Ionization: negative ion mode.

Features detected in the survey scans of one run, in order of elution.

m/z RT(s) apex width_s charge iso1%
629.119 1167 1.2e3 35 - -
455.154 1169 3.6e3 28 - -
483.047 1169 3.4e3 43 - -
607.137 1169 2.0e3 28 - -
193.584 1169 1.5e3 14 - -
598.041 1169 1.2e3 25 - -
365.182 1171 9.8e3 14 1 18
702.199 1171 7.2e3 72 - -
515.139 1171 6.7e3 16 1 26
401.146 1171 6.5e3 16 1 24
621.116 1171 5.5e3 16 1 28
755.242 1171 4.0e3 16 1 44
750.256 1171 2.1e3 14 - -
437.122 1171 1.9e3 13 - -
417.008 1171 1.7e3 49 - -
583.127 1171 1.7e3 9 - -
223.576 1171 1.5e3 14 - -
689.105 1171 1.2e3 14 - -
433.170 1174 1.6e3 12 - -
663.029 1174 1.5e3 22 - -
355.092 1174 1.2e3 54 - -
421.076 1176 1.8e4 77 1 18
489.063 1176 3.7e3 41 - -
597.037 1176 3.7e3 41 - -
411.047 1176 2.1e3 35 - -
551.034 1176 1.8e3 42 - -
423.151 1176 1.6e3 41 - -
595.041 1179 5.9e3 77 - -
321.146 1179 3.3e3 12 - -
865.302 1179 2.4e3 908 - -
574.062 1179 2.3e3 72 - -
389.065 1179 1.8e3 77 - -
724.181 1181 3.1e3 46 - -
341.092 1181 2.0e3 10 - -
567.194 1181 1.8e3 53 - -
443.058 1181 1.7e3 50 - -
437.042 1181 1.3e3 24 - -
316.948 1181 1.2e3 62 - -
426.135 1184 1.3e3 73 - -
464.909 1186 1.8e3 405 - -
160.957 1196 4.2e3 74 - -
1042.647 1196 1.8e3 75 - -
698.217 1196 1.2e3 51 - -
623.185 1198 2.7e3 51 - -
801.212 1198 1.3e3 48 - -
572.850 1198 1.2e3 66 - -
472.246 1201 5.0e3 13 1 19
463.147 1201 2.7e3 16 - -
335.135 1201 2.5e3 55 - -
438.135 1201 2.4e3 16 - -
174.956 1201 1.3e3 46 - -
363.167 1204 1.6e3 56 - -
649.368 1210 1.6e3 66 - -
282.900 1212 1.3e3 315 - -
710.264 1212 1.3e3 36 - -
755.206 1215 3.0e3 48 - -
391.198 1215 2.4e3 16 - -
435.188 1218 5.4e3 16 1 16
431.120 1221 5.6e3 17 1 21
385.115 1221 3.5e3 15 - -
583.204 1223 3.3e3 15 - -
537.199 1223 2.2e3 14 - -
433.208 1223 1.3e3 25 - -
401.146 1225 2.7e3 30 - -
829.324 1225 1.4e3 123 - -
724.999 1227 1.6e3 15 - -
222.956 1229 2.9e3 378 - -
657.011 1229 2.8e3 17 - -
449.077 1229 1.5e3 16 - -
834.365 1229 1.5e3 70 - -
967.489 1231 7.1e3 15 1 50
551.034 1231 5.7e3 17 - -
309.119 1231 5.7e3 22 - -
617.210 1231 5.3e3 13 1 42
482.998 1231 3.7e3 15 - -
797.155 1231 3.5e3 13 - -
435.013 1231 3.1e3 15 - -
557.051 1231 2.8e3 22 - -
768.099 1231 2.6e3 7 - -
634.981 1231 2.5e3 15 - -
665.025 1231 2.4e3 20 - -
1183.422 1231 2.1e3 17 1 45
485.179 1231 1.8e3 18 - -
599.033 1231 1.7e3 17 - -
792.166 1231 1.7e3 17 - -
659.008 1231 1.6e3 15 - -
140.360 1231 1.5e3 15 - -
295.140 1231 1.4e3 17 - -
353.076 1231 1.4e3 13 - -
407.008 1231 1.4e3 15 - -
507.013 1231 1.3e3 25 - -
679.190 1231 1.2e3 22 - -
485.081 1231 1.2e3 14 - -
415.010 1232 1.6e4 13 1 17
489.064 1232 1.4e4 17 1 17
483.047 1232 1.4e4 15 1 17
117.697 1232 1.1e4 13 - -
724.181 1232 1.1e4 17 1 33
389.065 1232 9.4e3 15 - -
769.107 1232 8.8e3 9 - -
353.594 1232 8.8e3 11 - -
411.047 1232 7.4e3 17 1 18
437.042 1232 6.5e3 17 1 23
443.058 1232 5.4e3 17 - -
461.016 1232 4.9e3 17 - -
235.731 1232 4.2e3 9 - -
745.141 1232 4.2e3 9 - -
210.538 1232 4.1e3 13 - -
433.015 1232 3.9e3 15 - -
391.044 1232 3.9e3 13 - -
577.052 1232 3.7e3 13 - -
771.106 1232 3.5e3 9 - -
791.138 1232 3.4e3 11 - -
391.062 1232 3.0e3 13 - -
739.284 1232 2.9e3 15 1 46
636.979 1232 2.9e3 11 - -
450.987 1232 2.8e3 13 - -
623.199 1232 2.6e3 9 - -
619.021 1232 2.5e3 17 - -
364.585 1232 2.5e3 9 - -
734.226 1232 2.4e3 17 - -
463.013 1232 2.4e3 15 - -
454.997 1232 2.4e3 9 - -
187.536 1232 2.4e3 15 - -
751.149 1232 2.4e3 11 - -
351.072 1232 2.4e3 15 - -
460.008 1232 2.1e3 15 - -
530.137 1232 2.1e3 7 - -
755.242 1232 2.1e3 13 - -
541.128 1232 2.1e3 9 - -
456.995 1232 2.1e3 15 - -
452.005 1232 1.8e3 17 - -
465.102 1232 1.8e3 22 - -
452.985 1232 1.7e3 13 - -
484.996 1232 1.6e3 10 - -
286.530 1232 1.6e3 13 - -
438.066 1232 1.3e3 15 - -
453.015 1232 1.3e3 9 - -
389.182 1232 1.3e3 20 - -
473.041 1232 1.3e3 10 - -
618.182 1232 1.2e3 8 - -
756.210 1232 1.2e3 62 - -
315.109 1234 5.8e3 22 1 22
764.121 1234 2.5e3 11 - -
505.038 1234 2.1e3 10 - -
451.057 1234 1.6e3 15 - -
483.083 1234 1.2e3 20 - -
307.083 1234 1.2e3 12 - -
663.029 1236 3.6e3 20 - -
777.248 1236 1.4e3 8 - -
689.232 1240 2.1e3 14 - -
242.104 1240 1.3e3 33 - -
559.373 1240 1.2e3 12 - -
423.151 1245 8.3e3 14 1 18
445.133 1245 1.6e3 13 - -
174.956 1245 1.3e3 128 - -
387.167 1248 4.9e3 18 - -
661.406 1248 2.4e3 295 - -
335.135 1251 1.6e4 18 1 17
567.194 1251 9.4e3 13 1 26
403.123 1251 4.1e3 18 - -
555.105 1251 2.3e3 16 - -
381.141 1251 2.1e3 13 - -
684.246 1251 1.7e3 13 - -
635.182 1251 1.6e3 13 - -
577.088 1251 1.5e3 16 - -
557.102 1251 1.4e3 16 - -
521.189 1253 1.2e3 19 - -
427.183 1256 1.8e4 16 1 19
162.954 1256 2.9e3 393 - -
495.170 1256 2.7e3 16 - -
381.177 1256 2.3e3 16 - -
601.148 1256 2.1e3 16 - -
603.143 1256 1.3e3 13 - -
755.206 1259 1.5e4 11 1 33
801.212 1259 7.2e3 11 1 31
869.199 1259 2.1e3 11 - -
575.075 1259 1.8e3 24 1 26
355.104 1261 1.2e4 21 1 17
401.110 1261 7.1e3 19 1 20
423.091 1261 3.3e3 19 1 16
277.129 1261 2.2e3 27 - -
373.114 1261 1.4e3 21 - -
673.307 1261 1.4e3 11 - -
704.215 1261 1.2e3 16 - -
321.119 1261 1.2e3 32 - -
363.166 1264 1.4e4 19 1 15
431.154 1264 1.7e3 16 1 18
529.194 1264 1.2e3 24 - -
623.184 1269 1.7e4 13 1 27
365.182 1269 7.1e3 16 1 17
577.179 1269 4.3e3 13 - -
691.173 1269 3.0e3 13 - -
1214.685 1272 2.1e3 323 - -
505.157 1275 3.8e3 16 - -
418.905 1275 1.2e3 267 - -
387.167 1277 1.6e4 19 1 19
433.209 1277 3.1e3 14 - -
455.154 1277 2.6e3 16 - -
439.086 1280 1.5e3 19 - -
